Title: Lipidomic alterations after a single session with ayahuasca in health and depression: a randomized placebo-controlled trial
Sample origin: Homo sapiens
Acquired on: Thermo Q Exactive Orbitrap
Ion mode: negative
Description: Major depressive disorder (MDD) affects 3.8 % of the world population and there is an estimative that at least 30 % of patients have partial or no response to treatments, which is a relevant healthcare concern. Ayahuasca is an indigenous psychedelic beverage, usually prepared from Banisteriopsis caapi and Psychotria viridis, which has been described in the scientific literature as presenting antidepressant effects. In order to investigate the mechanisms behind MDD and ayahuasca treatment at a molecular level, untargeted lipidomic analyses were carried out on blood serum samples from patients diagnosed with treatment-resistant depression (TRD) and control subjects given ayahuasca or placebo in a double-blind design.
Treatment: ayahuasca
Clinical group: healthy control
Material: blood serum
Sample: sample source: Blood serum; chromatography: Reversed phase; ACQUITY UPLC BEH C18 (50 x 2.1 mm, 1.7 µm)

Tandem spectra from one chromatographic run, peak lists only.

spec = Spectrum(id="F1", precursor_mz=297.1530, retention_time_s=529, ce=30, mz=[217.003, 59.014, 297.153, 174.992], rel_int=[100, 45, 26, 24])

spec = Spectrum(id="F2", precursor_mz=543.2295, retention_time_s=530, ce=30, mz=[154.947, 61.988, 483.263, 543.230, 172.958, 155.947, 484.265, 59.014, 465.253], rel_int=[100, 52, 20, 10, 9, 9, 8, 5, 3])

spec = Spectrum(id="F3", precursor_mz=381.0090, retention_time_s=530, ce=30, mz=[217.003, 59.014, 61.988, 174.992, 283.264, 218.006, 284.267], rel_int=[100, 18, 16, 11, 10, 8, 4])

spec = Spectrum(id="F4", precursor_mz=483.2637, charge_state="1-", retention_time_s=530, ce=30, mz=[154.947, 172.958, 61.988, 59.014, 155.947, 483.263, 78.919, 465.254], rel_int=[100, 11, 10, 10, 9, 7, 4, 4])

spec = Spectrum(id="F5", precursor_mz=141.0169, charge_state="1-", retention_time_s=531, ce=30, mz=[59.014], rel_int=[100])

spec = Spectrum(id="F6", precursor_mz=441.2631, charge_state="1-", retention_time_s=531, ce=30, mz=[217.002, 59.014, 61.988, 89.004, 168.812, 275.033, 121.122, 66.896], rel_int=[100, 80, 72, 52, 51, 48, 43, 42])

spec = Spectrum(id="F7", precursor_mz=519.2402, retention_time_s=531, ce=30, mz=[112.986, 68.996, 159.085, 459.326], rel_int=[100, 36, 10, 4])

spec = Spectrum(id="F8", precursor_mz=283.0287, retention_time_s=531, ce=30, mz=[201.025, 59.014, 281.249, 202.027, 202.987, 157.035, 217.003, 174.993], rel_int=[100, 52, 30, 22, 15, 7, 6, 6])

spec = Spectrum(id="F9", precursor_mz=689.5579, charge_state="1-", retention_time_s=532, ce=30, mz=[283.264, 284.268, 61.988], rel_int=[100, 18, 13])

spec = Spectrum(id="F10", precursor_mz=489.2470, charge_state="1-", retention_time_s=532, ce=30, mz=[82.954, 84.951, 80.917, 83.025, 59.014], rel_int=[100, 9, 4, 3, 3])

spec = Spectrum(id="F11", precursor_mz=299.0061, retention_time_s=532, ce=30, mz=[217.003, 59.014, 174.992, 218.006, 297.153, 297.243], rel_int=[100, 53, 24, 9, 8, 4])

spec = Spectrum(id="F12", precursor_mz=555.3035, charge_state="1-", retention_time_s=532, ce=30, mz=[226.987, 465.253, 466.255, 208.976, 227.987, 210.955, 555.303, 61.988, 59.014, 244.997, 447.243, 228.984], rel_int=[100, 48, 20, 17, 15, 9, 9, 6, 6, 5, 5, 3])
